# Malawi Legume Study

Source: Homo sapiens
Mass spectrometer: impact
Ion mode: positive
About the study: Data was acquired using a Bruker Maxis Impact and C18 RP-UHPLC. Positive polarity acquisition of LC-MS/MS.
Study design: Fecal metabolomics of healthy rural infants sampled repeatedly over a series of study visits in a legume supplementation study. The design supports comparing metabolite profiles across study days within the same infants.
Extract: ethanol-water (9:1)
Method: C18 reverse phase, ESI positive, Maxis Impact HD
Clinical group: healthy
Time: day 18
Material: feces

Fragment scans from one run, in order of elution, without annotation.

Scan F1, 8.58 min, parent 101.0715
strong (>30%): 101.071
medium (5-30%): 97.008

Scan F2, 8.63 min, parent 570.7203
strong (>30%): 570.719
medium (5-30%): 568.565 200.950 285.257 336.931 85.105 513.367 235.173 501.373 90.976

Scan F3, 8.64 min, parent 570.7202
strong (>30%): 570.721
medium (5-30%): 568.566 80.950 117.092 216.923 564.894 300.284 215.153 226.969 133.103

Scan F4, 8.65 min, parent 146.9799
strong (>30%): 123.964 146.980
medium (5-30%): 79.054 119.973
weak (<5%): 121.967 131.957 133.953

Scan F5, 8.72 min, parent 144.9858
strong (>30%): 121.965
medium (5-30%): 131.962 117.978
weak (<5%): 86.059 123.962

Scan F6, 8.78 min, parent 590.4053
strong (>30%): 587.549 590.399 588.551
medium (5-30%): 587.492 90.977 284.817 184.888 310.302 584.012 587.454

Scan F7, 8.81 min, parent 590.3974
strong (>30%): 587.548 590.397 588.552
medium (5-30%): 273.189 236.234 186.123 587.356
weak (<5%): 184.881 352.799 523.388

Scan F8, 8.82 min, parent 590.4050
strong (>30%): 587.549 590.400 588.552
medium (5-30%): 588.440 184.893
weak (<5%): 264.274 352.797 587.421 273.195 82.948

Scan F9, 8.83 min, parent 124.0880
strong (>30%): 124.087
medium (5-30%): 83.062
weak (<5%): 84.047 116.970 119.958 115.965

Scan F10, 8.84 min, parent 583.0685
strong (>30%): 80.949 81.031 273.188 184.887 297.300 282.280 389.252 492.751 299.159 393.125

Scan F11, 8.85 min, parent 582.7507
strong (>30%): 186.122 184.889 244.169 525.349 346.790 429.257 267.180 579.892 447.290 81.032

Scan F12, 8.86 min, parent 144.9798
strong (>30%): 121.966 144.982
medium (5-30%): 131.960
weak (<5%): 123.963 122.966

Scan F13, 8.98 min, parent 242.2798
strong (>30%): 85.102 148.079 225.127 238.870 116.973 184.884 90.978

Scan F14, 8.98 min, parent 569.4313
strong (>30%): 566.575 310.312 567.579 283.280 282.277
medium (5-30%): 488.360 310.278 328.350 311.316 281.298

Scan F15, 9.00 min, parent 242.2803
strong (>30%): 239.789 240.216 179.982 90.978 86.104 188.105 176.059 158.954

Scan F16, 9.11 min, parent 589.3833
strong (>30%): 587.548
medium (5-30%): 90.978 589.389 587.249 226.945 414.185 452.841 138.055
weak (<5%): 341.959 82.946

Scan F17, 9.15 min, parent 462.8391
strong (>30%): 226.952
medium (5-30%): 158.965 350.811 141.093 184.886 327.126 425.746 206.117 461.248 424.739

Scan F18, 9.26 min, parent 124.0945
strong (>30%): 115.964 83.061 116.970 84.042 84.055 82.064 97.076

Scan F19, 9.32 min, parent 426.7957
strong (>30%): 90.978
medium (5-30%): 190.899 244.861 425.201 226.953 242.847 191.113 255.064 168.084 258.893

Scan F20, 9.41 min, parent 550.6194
strong (>30%): 550.628
weak (<5%): 298.341 536.524 158.961 547.357 90.976 547.388 157.103 486.667 265.274

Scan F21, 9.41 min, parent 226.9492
strong (>30%): 90.978 158.964
medium (5-30%): 91.982 111.085
weak (<5%): 119.975 156.132 161.971 184.986 139.982 163.964

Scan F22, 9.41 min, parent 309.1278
strong (>30%): 309.132
medium (5-30%): 246.016 140.062 107.966 251.094 80.950 117.047 125.134 242.827 241.138

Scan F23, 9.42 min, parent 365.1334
strong (>30%): 158.965 90.976 226.955 320.862 123.083
medium (5-30%): 121.029 80.946 184.886 92.979 363.296

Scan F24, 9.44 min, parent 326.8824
strong (>30%): 90.977 158.964
medium (5-30%): 190.897 325.164 263.890 265.016 189.051 233.909 282.886 191.903

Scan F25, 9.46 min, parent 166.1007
strong (>30%): 166.098 124.086
medium (5-30%): 125.079 82.027 126.061 123.079 108.004 120.087 164.146

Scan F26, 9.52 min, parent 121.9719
strong (>30%): 95.049 95.959

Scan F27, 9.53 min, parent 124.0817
strong (>30%): 83.061 108.083

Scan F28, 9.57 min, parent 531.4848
strong (>30%): 531.488 226.950
medium (5-30%): 158.965 90.977
weak (<5%): 372.724 521.973 107.967 163.027 294.946 352.770

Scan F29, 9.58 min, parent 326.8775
strong (>30%): 90.976 158.964
medium (5-30%): 233.897 148.014 90.955 197.081 261.878 148.960 232.907 264.897

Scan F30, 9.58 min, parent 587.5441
strong (>30%): 587.549
medium (5-30%): 584.733 584.402 82.948 200.958 533.474
weak (<5%): 90.975 352.889 386.994 461.002

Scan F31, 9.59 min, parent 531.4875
strong (>30%): 531.486 226.950
medium (5-30%): 158.963 90.978
weak (<5%): 529.079 330.194 462.869 464.945 227.002 483.370

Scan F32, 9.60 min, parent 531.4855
strong (>30%): 531.488
medium (5-30%): 226.952 158.963 90.977
weak (<5%): 362.927 227.950 190.903 82.946 529.274 208.910

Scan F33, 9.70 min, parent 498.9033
strong (>30%): 226.952 90.978
medium (5-30%): 158.964 362.922 294.945 80.950 496.822 171.065 287.828 362.975

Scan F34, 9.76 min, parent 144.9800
strong (>30%): 121.966
medium (5-30%): 144.982 131.961 123.964

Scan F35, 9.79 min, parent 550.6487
strong (>30%): 298.345 90.977
medium (5-30%): 158.967 200.125 300.353 547.364 295.198 299.356 413.026 265.237

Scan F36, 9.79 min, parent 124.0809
strong (>30%): 83.060 83.079
medium (5-30%): 107.891

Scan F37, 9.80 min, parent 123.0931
strong (>30%): 123.093
medium (5-30%): 107.060 100.948

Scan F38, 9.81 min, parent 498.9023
strong (>30%): 226.950 158.963
medium (5-30%): 496.332 90.976 228.956 430.919 252.843 363.928 299.167 362.922

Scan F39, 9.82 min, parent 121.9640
strong (>30%): 121.965
medium (5-30%): 122.095
weak (<5%): 122.079

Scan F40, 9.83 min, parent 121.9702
strong (>30%): 81.856

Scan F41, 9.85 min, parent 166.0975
strong (>30%): 166.099 124.084
medium (5-30%): 148.087 83.065 107.057 84.044
weak (<5%): 122.094

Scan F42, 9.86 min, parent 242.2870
strong (>30%): 242.284
medium (5-30%): 90.979
weak (<5%): 174.936 230.877 238.876 134.094 202.970 90.945 155.000 201.076

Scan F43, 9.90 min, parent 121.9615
strong (>30%): 121.964
medium (5-30%): 83.062
weak (<5%): 80.941

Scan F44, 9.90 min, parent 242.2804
strong (>30%): 242.282
medium (5-30%): 107.968 85.101
weak (<5%): 133.971

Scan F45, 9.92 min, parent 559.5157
strong (>30%): 559.514
medium (5-30%): 226.950 80.947 90.975 158.961 346.896 373.974 256.951 557.367 258.001

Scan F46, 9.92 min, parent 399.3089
strong (>30%): 399.309
medium (5-30%): 226.961 284.816 397.112 397.319 293.920 244.109 109.089 202.987 294.917

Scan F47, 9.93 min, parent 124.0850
strong (>30%): 124.087
weak (<5%): 83.059 107.047

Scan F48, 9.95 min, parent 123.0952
strong (>30%): 83.063

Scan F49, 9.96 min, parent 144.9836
strong (>30%): 121.966
medium (5-30%): 144.982 131.961
weak (<5%): 123.963

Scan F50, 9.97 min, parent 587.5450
strong (>30%): 587.548
medium (5-30%): 226.948 420.873 213.977 284.290 237.112 451.175 129.049 248.925 408.353

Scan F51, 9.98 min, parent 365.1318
strong (>30%): 158.964 365.133 226.951 90.977
medium (5-30%): 184.887 363.188 122.978 252.133 295.095 228.980

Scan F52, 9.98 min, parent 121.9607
strong (>30%): 108.948 105.067

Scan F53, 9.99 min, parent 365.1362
strong (>30%): 365.136 158.965 226.953 90.978
medium (5-30%): 191.018 253.866 309.104 363.170 252.139 296.852

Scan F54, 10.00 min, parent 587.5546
strong (>30%): 587.550
medium (5-30%): 216.927 158.964 446.268 241.969 450.864 584.382 427.950
weak (<5%): 190.973 300.973

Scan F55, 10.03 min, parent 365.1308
strong (>30%): 158.964 90.976 226.950
medium (5-30%): 297.030 299.134 164.993 90.952 160.960 162.977 184.883

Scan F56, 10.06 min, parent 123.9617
strong (>30%): 123.964
medium (5-30%): 83.061 107.061 82.066 84.057 82.938

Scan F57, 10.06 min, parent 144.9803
strong (>30%): 121.966
medium (5-30%): 144.982 131.961
weak (<5%): 123.965

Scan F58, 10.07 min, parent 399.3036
strong (>30%): 399.305
medium (5-30%): 397.388 95.088 147.117 147.015 157.074 152.047 282.995 90.973 161.137

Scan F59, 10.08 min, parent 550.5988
strong (>30%): 298.343 535.533 158.964
medium (5-30%): 548.492 548.642 250.209 377.252 501.876 386.999 247.207

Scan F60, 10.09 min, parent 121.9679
strong (>30%): 121.966
medium (5-30%): 122.100 122.072

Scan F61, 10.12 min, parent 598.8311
strong (>30%): 226.951 158.965
medium (5-30%): 90.978 294.938 362.928 596.381 174.955 460.871 368.912 554.945

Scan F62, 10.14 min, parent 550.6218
strong (>30%): 550.630
medium (5-30%): 298.347
weak (<5%): 547.344 80.948 158.964 208.986 135.006 530.852 216.926 281.898

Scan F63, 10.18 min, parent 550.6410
strong (>30%): 298.350 90.975 299.357 243.941 296.326 481.198 411.140 226.944 477.808 200.949

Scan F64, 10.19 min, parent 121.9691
strong (>30%): 121.965
medium (5-30%): 122.075 122.062
weak (<5%): 120.988

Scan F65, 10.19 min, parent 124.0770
strong (>30%): 83.063 102.950 107.057

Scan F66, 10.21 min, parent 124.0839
strong (>30%): 124.086
weak (<5%): 83.058

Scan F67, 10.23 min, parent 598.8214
strong (>30%): 226.953 362.924
medium (5-30%): 158.964 294.933 90.976 430.910 360.932 539.018 234.978 258.890

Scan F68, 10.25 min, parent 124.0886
strong (>30%): 124.087
weak (<5%): 81.028 83.061

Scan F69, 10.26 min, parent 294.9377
strong (>30%): 90.977 158.963 226.949
medium (5-30%): 293.166 158.928
weak (<5%): 227.954 91.983 173.072 159.966 274.995

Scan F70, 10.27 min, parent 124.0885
strong (>30%): 124.087
weak (<5%): 83.060 82.068 84.069

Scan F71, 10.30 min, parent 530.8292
strong (>30%): 226.949 158.962
medium (5-30%): 90.977 120.986 362.932 312.995 348.967
weak (<5%): 115.072 213.985 267.980

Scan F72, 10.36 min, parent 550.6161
strong (>30%): 298.348 90.978
medium (5-30%): 226.964 299.348 259.291 124.942 158.962 300.243 179.026 300.287

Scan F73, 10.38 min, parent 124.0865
strong (>30%): 124.087
weak (<5%): 83.062

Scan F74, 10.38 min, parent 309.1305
strong (>30%): 309.129
medium (5-30%): 263.962 148.980 83.085 251.061 172.978 175.048 175.955 202.893
weak (<5%): 282.213

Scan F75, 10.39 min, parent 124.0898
strong (>30%): 124.087
weak (<5%): 83.062 79.053

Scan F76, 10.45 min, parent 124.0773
strong (>30%): 106.062

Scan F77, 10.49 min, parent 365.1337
strong (>30%): 226.951 158.964 365.135 90.976
medium (5-30%): 227.955 184.887 91.980
weak (<5%): 230.991 161.018 299.117

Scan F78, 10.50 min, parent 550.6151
strong (>30%): 298.345
medium (5-30%): 547.578 226.949 326.885 416.973 430.370 536.471 121.096 283.014 297.104
